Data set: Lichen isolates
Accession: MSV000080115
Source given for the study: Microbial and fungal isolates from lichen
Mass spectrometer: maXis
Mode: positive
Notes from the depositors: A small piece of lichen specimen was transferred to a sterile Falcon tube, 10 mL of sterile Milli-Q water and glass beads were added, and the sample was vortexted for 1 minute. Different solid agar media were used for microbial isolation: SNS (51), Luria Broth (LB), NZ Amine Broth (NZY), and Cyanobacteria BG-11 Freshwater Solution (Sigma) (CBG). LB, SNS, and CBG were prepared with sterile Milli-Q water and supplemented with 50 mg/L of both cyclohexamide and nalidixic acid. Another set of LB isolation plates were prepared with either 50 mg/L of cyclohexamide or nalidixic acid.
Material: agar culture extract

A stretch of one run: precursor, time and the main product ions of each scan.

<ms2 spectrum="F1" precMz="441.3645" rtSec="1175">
<peak_mz>438.4230 438.2498 403.8696 439.2225 439.2879 439.4176 438.3396 251.1897 396.8809 425.3003 439.3750 173.0765 321.3171 438.2979</peak_mz>
<ab>100 75 52 52 49 49 48 46 46 46 45 44 44 44</ab>
</ms2>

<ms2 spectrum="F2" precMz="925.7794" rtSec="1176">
<peak_mz>922.0078 262.1312 563.4557 385.2119 925.7912 922.9996 469.2512 181.0744 864.8124 385.9517 569.7681 713.0628 344.2265 321.0753</peak_mz>
<ab>100 52 39 36 36 35 33 31 29 26 26 25 24 23</ab>
</ms2>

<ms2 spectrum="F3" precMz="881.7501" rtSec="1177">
<peak_mz>217.1033 218.1096 337.0858 331.2862 689.0662 816.9174 457.3937 339.2419 418.0310 687.5781 879.9664 653.6481 878.5889 339.9713</peak_mz>
<ab>100 33 15 15 15 15 15 13 13 13 13 13 13 12</ab>
</ms2>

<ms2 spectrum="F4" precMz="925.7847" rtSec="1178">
<peak_mz>261.1306 922.0144 923.0107 563.4668 292.1728 135.0258 211.0690 107.9692 262.1284 488.3426 387.2695 905.8007 922.9218 540.8029</peak_mz>
<ab>100 79 62 53 36 36 34 33 32 30 28 28 28 27</ab>
</ms2>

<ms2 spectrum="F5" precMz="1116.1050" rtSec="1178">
<peak_mz>563.4647 575.4648 579.4552 576.4653 564.4650 577.4805 576.5215 441.2984 580.4462 321.2425 1113.7545 177.8727 455.2859 463.1459</peak_mz>
<ab>100 89 27 25 23 18 13 11 10 8 8 8 7 7</ab>
</ms2>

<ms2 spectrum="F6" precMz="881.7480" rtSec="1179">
<peak_mz>217.1035 218.1078 219.1066 225.2083 339.1353 342.0699 146.1135 173.1032 657.5466 823.7465 192.8174 341.1283 879.8604 293.1222</peak_mz>
<ab>100 14 12 10 10 9 9 8 8 8 7 7 7 7</ab>
</ms2>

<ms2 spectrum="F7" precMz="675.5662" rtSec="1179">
<peak_mz>672.5568 673.4976 173.0770 233.1712 160.1375 251.1115 606.4736 111.1163 132.9912 321.3234 406.3301 175.1358 662.5062 265.1019</peak_mz>
<ab>100 92 89 87 86 84 84 79 79 78 78 76 75 68</ab>
</ms2>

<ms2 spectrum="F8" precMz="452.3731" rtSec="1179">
<peak_mz>340.2136 449.2834 396.3637 412.3942 310.9643 329.1349 438.3949 217.0317 315.1582 385.2367 450.3936</peak_mz>
<ab>100 86 85 71 68 66 63 55 54 54 54</ab>
</ms2>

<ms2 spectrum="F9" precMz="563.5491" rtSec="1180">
<peak_mz>561.3768 560.3917 300.2609 261.1303 400.7287 451.5004 561.4864 449.5150 507.8841 123.1174 524.3549 559.9858 186.1549 312.3342</peak_mz>
<ab>100 72 55 52 47 47 46 45 42 41 39 39 38 38</ab>
</ms2>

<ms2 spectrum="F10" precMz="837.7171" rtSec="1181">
<peak_mz>173.0774 226.9510 294.9391 174.0810 563.4591 217.1019 158.9651 301.1417 833.7404 831.1822 421.2296 571.9502 130.1717 281.0972</peak_mz>
<ab>100 94 84 68 66 60 55 54 46 43 37 37 35 34</ab>
</ms2>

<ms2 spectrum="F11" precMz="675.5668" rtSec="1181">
<peak_mz>673.5416 132.9934 675.5692 521.3923 467.1020 664.4381 658.0461 672.4252 204.1577 259.0927 134.1019 584.3729 631.3962 247.1533</peak_mz>
<ab>100 95 69 62 61 61 56 55 53 53 52 52 50 48</ab>
</ms2>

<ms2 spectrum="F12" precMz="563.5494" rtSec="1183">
<peak_mz>561.3752 561.3951 560.5126 299.2569 560.3784 561.5347 244.2468 296.2756 418.7597 347.2907 173.0655 299.2978 300.2523 268.7044</peak_mz>
<ab>100 70 56 47 42 40 40 40 39 37 37 36 36 35</ab>
</ms2>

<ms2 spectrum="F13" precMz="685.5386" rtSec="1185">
<peak_mz>563.4584 683.6215 464.3740 643.4745 136.1282 575.4912 265.1758 683.6786 271.8710 349.2323 502.5557 551.5306 300.2516 639.4975</peak_mz>
<ab>100 77 73 63 62 62 57 57 56 56 56 56 55 55</ab>
</ms2>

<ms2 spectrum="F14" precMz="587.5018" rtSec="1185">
<peak_mz>585.4656 584.3690 173.0794 346.2226 441.2738 585.6332 543.3585 534.2992 544.9973 136.1213 459.3186 573.4401 288.1983 435.3364</peak_mz>
<ab>100 97 89 84 76 73 71 69 66 64 64 64 63 61</ab>
</ms2>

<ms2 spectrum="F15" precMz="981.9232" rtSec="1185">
<peak_mz>441.2956 442.2980 563.4649 915.5808 441.0397 269.9940 443.3016 375.2313 242.9533 439.1479 265.9542 483.3135 645.4298 541.6943</peak_mz>
<ab>100 34 21 12 10 9 9 9 8 8 8 8 8 8</ab>
</ms2>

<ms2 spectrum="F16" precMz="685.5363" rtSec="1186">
<peak_mz>217.1038 683.9547 563.4771 682.4603 515.3667 393.6681 539.4132 218.1120 559.1237 683.3670 173.0795 682.0614 405.2588 214.1471</peak_mz>
<ab>100 97 94 81 71 67 65 62 61 57 56 56 55 52</ab>
</ms2>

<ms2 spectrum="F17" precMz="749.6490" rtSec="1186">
<peak_mz>210.9984 217.1001 711.3697 349.1357 265.9380 129.9844 413.2587 729.4807 436.3212 746.6921 746.9298 683.1013 713.0349 713.4028</peak_mz>
<ab>100 54 37 36 33 31 30 29 29 29 29 27 27 27</ab>
</ms2>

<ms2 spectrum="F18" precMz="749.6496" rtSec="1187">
<peak_mz>484.3301 278.1820 709.3749 196.1088 325.0782 337.8426 521.4199 564.4551 135.1087 195.0651 217.1000 658.0721 624.7780 210.9978</peak_mz>
<ab>100 89 83 79 76 73 69 64 63 63 63 63 61 60</ab>
</ms2>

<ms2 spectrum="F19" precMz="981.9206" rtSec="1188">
<peak_mz>441.2951 563.4662 442.2992 135.0093 564.4791 173.0795 153.1461 115.9552 668.4872 438.1489 264.7552 868.8260 871.8087 460.2456</peak_mz>
<ab>100 30 22 14 12 9 8 8 7 7 7 7 7 6</ab>
</ms2>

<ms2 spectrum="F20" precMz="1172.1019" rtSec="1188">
<peak_mz>563.4663 631.4500 564.4641 632.4583 634.8785 565.4709 362.9347 634.4409 566.8928 509.3926 300.9769 447.9091 540.8296 498.9146</peak_mz>
<ab>100 73 45 25 23 21 16 11 10 9 8 8 7 7</ab>
</ms2>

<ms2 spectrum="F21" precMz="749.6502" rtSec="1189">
<peak_mz>210.9967 709.3779 217.1013 704.3902 132.8903 685.4464 209.0094 391.1815 741.9525 731.4407 179.0636 408.3226 436.3515 739.4880</peak_mz>
<ab>100 37 31 29 24 24 23 23 22 21 20 20 20 20</ab>
</ms2>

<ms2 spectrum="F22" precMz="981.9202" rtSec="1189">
<peak_mz>441.2972 563.4619 442.3031 564.4647 443.3043 265.9712 794.6207 436.9629 471.2843 226.9511 369.1622 470.2868 217.1046 441.2104</peak_mz>
<ab>100 73 28 19 13 12 8 8 7 7 7 7 7 7</ab>
</ms2>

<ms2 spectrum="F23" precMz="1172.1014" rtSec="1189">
<peak_mz>563.4662 631.4514 564.4712 632.4564 362.9313 226.9507 430.9175 294.9379 634.8575 627.5923 583.1765 498.9172 535.0417 565.4726</peak_mz>
<ab>100 61 31 25 14 10 10 10 10 8 7 7 7 7</ab>
</ms2>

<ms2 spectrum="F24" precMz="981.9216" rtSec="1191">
<peak_mz>441.2954 563.4572 442.2974 158.9623 443.3049 564.4675 668.8409 447.8983 913.5932 531.0885 447.1125 979.7101 436.3336 757.7216</peak_mz>
<ab>100 49 35 11 11 11 9 9 9 7 7 7 7 7</ab>
</ms2>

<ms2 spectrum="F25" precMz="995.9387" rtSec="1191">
<peak_mz>455.3119 563.4545 456.3120 564.4698 362.9261 457.3052 118.1187 294.9405 533.4578 146.1131 216.8612 216.9228 316.1661 392.0704</peak_mz>
<ab>100 28 13 13 8 8 8 7 7 7 7 7 7 7</ab>
</ms2>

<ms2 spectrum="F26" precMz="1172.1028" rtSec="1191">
<peak_mz>563.4617 631.4545 564.4648 226.9502 632.4459 565.4669 634.9056 518.0070 294.9439 628.8875 362.9070 455.2076 633.4576 835.2196</peak_mz>
<ab>100 76 57 36 32 20 15 11 10 10 10 10 10 10</ab>
</ms2>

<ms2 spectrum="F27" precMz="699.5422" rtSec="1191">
<peak_mz>563.4626 564.4660 430.9123 158.9614 565.4667 432.3477 163.0516 562.8616 664.4167 455.3138 321.2369 425.1608 617.1147 459.0798</peak_mz>
<ab>100 53 15 13 12 10 9 9 9 9 8 8 8 8</ab>
</ms2>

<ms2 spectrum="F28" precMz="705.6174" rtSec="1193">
<peak_mz>226.9511 430.9114 158.9608 703.4652 564.4476 703.5550 402.3215 703.3676 352.8886 591.5076 609.4099 167.9837 563.4745 674.2134</peak_mz>
<ab>100 96 44 43 37 36 34 34 33 32 32 32 32 31</ab>
</ms2>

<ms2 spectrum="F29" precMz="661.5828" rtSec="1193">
<peak_mz>563.4644 659.4819 521.4506 658.6463 310.1866 578.4966 173.0801 658.3537 429.7222 268.9631 405.2809 614.2538 260.1777 396.2450</peak_mz>
<ab>100 43 34 27 24 24 23 22 21 20 20 20 20 20</ab>
</ms2>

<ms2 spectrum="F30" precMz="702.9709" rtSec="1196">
<peak_mz>563.4664 564.4653 226.9496 430.9158 565.4750 634.8685 566.8865 362.9287 567.8925 700.6880 200.8618 454.0893 229.8890 376.3634</peak_mz>
<ab>100 62 55 35 25 17 12 12 10 9 8 8 8 8</ab>
</ms2>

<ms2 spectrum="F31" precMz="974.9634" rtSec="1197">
<peak_mz>226.9519 430.9161 362.9299 838.8412 770.8596 227.9588 498.8949 906.8289 294.9412 563.4720 129.9894 216.9208 363.9205 439.1753</peak_mz>
<ab>100 53 36 21 19 16 15 14 14 12 11 11 11 10</ab>
</ms2>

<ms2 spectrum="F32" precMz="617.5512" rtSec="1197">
<peak_mz>173.0811 243.9419 211.9751 520.4218 497.4225 614.4011 615.4533 226.9473 615.8869 220.1010 498.9105 549.1286 262.8842 590.9021</peak_mz>
<ab>100 75 73 73 70 69 69 67 67 66 63 63 58 57</ab>
</ms2>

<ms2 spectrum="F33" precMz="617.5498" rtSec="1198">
<peak_mz>226.9493 217.1013 311.3225 307.1927 391.9060 389.4239 615.2983 615.5610 305.1068 583.3782 359.2153 472.1963 158.9604 476.8915</peak_mz>
<ab>100 76 57 54 52 51 47 47 46 44 42 40 39 39</ab>
</ms2>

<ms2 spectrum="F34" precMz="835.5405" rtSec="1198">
<peak_mz>226.9502 158.9634 294.9395 362.9212 566.8922 770.8522 295.9478 563.4609 634.8743 702.8655 173.0739 430.9149 498.8978 256.9672</peak_mz>
<ab>100 41 40 30 19 18 11 11 10 10 9 9 9 7</ab>
</ms2>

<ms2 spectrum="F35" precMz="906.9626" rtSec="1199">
<peak_mz>226.9503 362.9279 430.9147 158.9657 770.8549 563.4601 702.8646 838.8304 364.9307 294.9377 634.8683 580.8043 217.1044 181.0476</peak_mz>
<ab>100 39 32 18 16 15 10 10 9 8 8 8 8 7</ab>
</ms2>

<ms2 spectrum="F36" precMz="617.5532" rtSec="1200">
<peak_mz>226.9508 179.9994 584.8690 185.8972 313.2320 469.9283 275.1201 567.0114 609.7863 273.1727 531.8513 585.4034 200.9572 81.0640</peak_mz>
<ab>100 91 91 87 87 80 78 78 78 76 76 73 71 69</ab>
</ms2>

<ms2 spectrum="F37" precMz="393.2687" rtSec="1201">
<peak_mz>316.1759 125.0237 368.6757 387.3246 199.0682 190.9644 226.9502 321.8954</peak_mz>
<ab>100 65 58 57 55 53 52 49</ab>
</ms2>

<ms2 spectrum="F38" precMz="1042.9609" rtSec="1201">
<peak_mz>226.9514 430.9113 362.9246 498.8984 158.9629 906.8284 563.4668 838.8240 974.8288 707.4499 466.2029 770.8539 735.9454 686.3406</peak_mz>
<ab>100 63 53 47 32 19 13 12 11 9 8 8 8 8</ab>
</ms2>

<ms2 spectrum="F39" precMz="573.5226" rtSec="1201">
<peak_mz>226.9532 158.9658 232.9762 570.8126 300.9763 371.1594 229.9635 570.8744 372.1820 571.3643 373.0949 403.2860 506.9601 430.9155</peak_mz>
<ab>100 85 67 59 58 57 54 53 51 49 44 44 44 41</ab>
</ms2>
